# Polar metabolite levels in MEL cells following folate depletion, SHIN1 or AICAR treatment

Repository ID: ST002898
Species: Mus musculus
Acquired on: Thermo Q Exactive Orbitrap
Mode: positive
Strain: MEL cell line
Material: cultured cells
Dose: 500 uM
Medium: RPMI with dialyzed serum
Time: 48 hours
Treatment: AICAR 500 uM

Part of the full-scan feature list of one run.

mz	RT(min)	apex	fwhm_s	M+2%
124.082	0.14	3.8e5	12	-
124.051	0.24	1.7e6	16	-
97.064	0.24	1.2e6	6	-
82.053	0.24	9.6e5	6	-
94.053	0.24	9.3e5	6	-
100.063	0.24	6.6e5	6	-
99.079	0.24	6.5e5	13	-
99.068	0.24	5.4e5	4	-
174.090	0.24	4.3e5	15	-
124.082	0.24	3.7e5	21	-
139.074	0.24	3.4e5	13	-
71.061	0.24	2.8e5	15	-
124.092	0.26	4.9e5	21	-
99.068	0.31	3.9e5	4	-
259.130	0.31	2.4e5	8	-
124.091	0.33	3.3e5	12	-
96.068	0.38	6.5e5	9	-
250.130	0.38	2.9e5	3	-
152.093	0.38	2.4e5	9	-
277.141	0.38	2.4e5	4	-
86.097	0.46	1.0e6	9	-
250.130	0.46	3.3e5	5	-
261.146	0.46	2.6e5	5	-
101.107	0.46	2.4e5	27	-
104.107	0.48	6.5e5	16	-
164.082	0.48	5.8e5	16	-
233.915	0.48	4.2e5	4	-
178.098	0.48	4.1e5	15	-
235.913	0.48	4.0e5	4	-
259.130	0.48	3.8e5	5	-
187.098	0.48	3.0e5	22	-
210.099	0.48	2.8e5	28	-
221.104	0.48	2.7e5	10	-
222.099	0.48	2.6e5	49	-
273.146	0.48	2.6e5	4	-
107.061	0.51	1.6e6	7	-
150.086	0.51	4.2e5	12	-
111.067	0.51	3.3e5	18	-
99.075	0.53	2.1e6	7	-
96.068	0.53	1.0e6	6	-
111.079	0.53	9.4e5	13	-
94.053	0.53	7.5e5	6	-
100.063	0.53	5.8e5	6	-
100.039	0.53	5.8e5	13	-
139.074	0.53	5.6e5	7	-
72.068	0.53	5.6e5	10	-
96.056	0.53	5.1e5	12	-
99.068	0.53	4.4e5	7	-
71.061	0.53	3.0e5	10	-
250.130	0.58	2.7e5	3	-
261.146	0.58	2.5e5	3	-
124.092	0.63	6.5e5	15	-
108.068	0.63	5.5e5	4	-
99.068	0.63	4.7e5	6	-
124.082	0.65	3.8e5	10	-
124.092	0.80	4.2e5	10	-
108.068	0.83	4.2e5	9	-
124.092	0.87	3.9e5	10	-
86.097	0.92	2.1e6	6	-
180.113	0.97	3.8e5	43	-
259.130	0.97	3.8e5	6	-
246.135	0.97	3.7e5	19	-
261.146	0.97	3.1e5	5	-
244.119	0.97	3.0e5	21	-
273.146	0.97	2.9e5	3	-
217.109	0.97	2.8e5	22	-
108.068	1.02	4.5e5	10	-
139.074	1.02	2.5e5	7	-
99.068	1.12	4.0e5	4	-
119.082	1.17	1.7e6	15	-
86.097	1.19	2.0e6	6	-
74.097	1.19	8.8e5	6	-
104.107	1.19	6.7e5	6	-
102.066	1.19	5.6e5	85	-
150.086	1.19	4.1e5	29	-
101.107	1.19	2.6e5	12	-
99.075	1.22	2.0e6	32	-
100.039	1.22	5.9e5	31	-
124.092	1.22	4.7e5	16	-
86.084	1.22	4.4e5	13	-
124.092	1.22	4.0e5	15	-
99.068	1.24	5.0e5	13	-
98.075	1.24	2.9e5	12	-
174.091	1.27	5.5e5	63	-
135.079	1.29	2.2e6	44	-
72.068	1.29	5.5e5	12	-
146.981	1.32	2.1e6	6	-
139.074	1.32	2.5e5	15	-
124.092	1.41	3.9e5	15	-
108.068	1.46	3.4e5	6	-
86.097	1.54	1.2e6	6	-
104.107	1.54	6.5e5	6	-
135.079	1.59	1.6e6	13	-
111.079	1.59	9.8e5	13	-
96.068	1.59	9.1e5	13	-
99.079	1.59	8.6e5	10	-
206.104	1.59	7.2e5	59	-
217.120	1.59	6.4e5	32	-
100.063	1.59	5.6e5	6	-
124.092	1.59	5.5e5	9	-
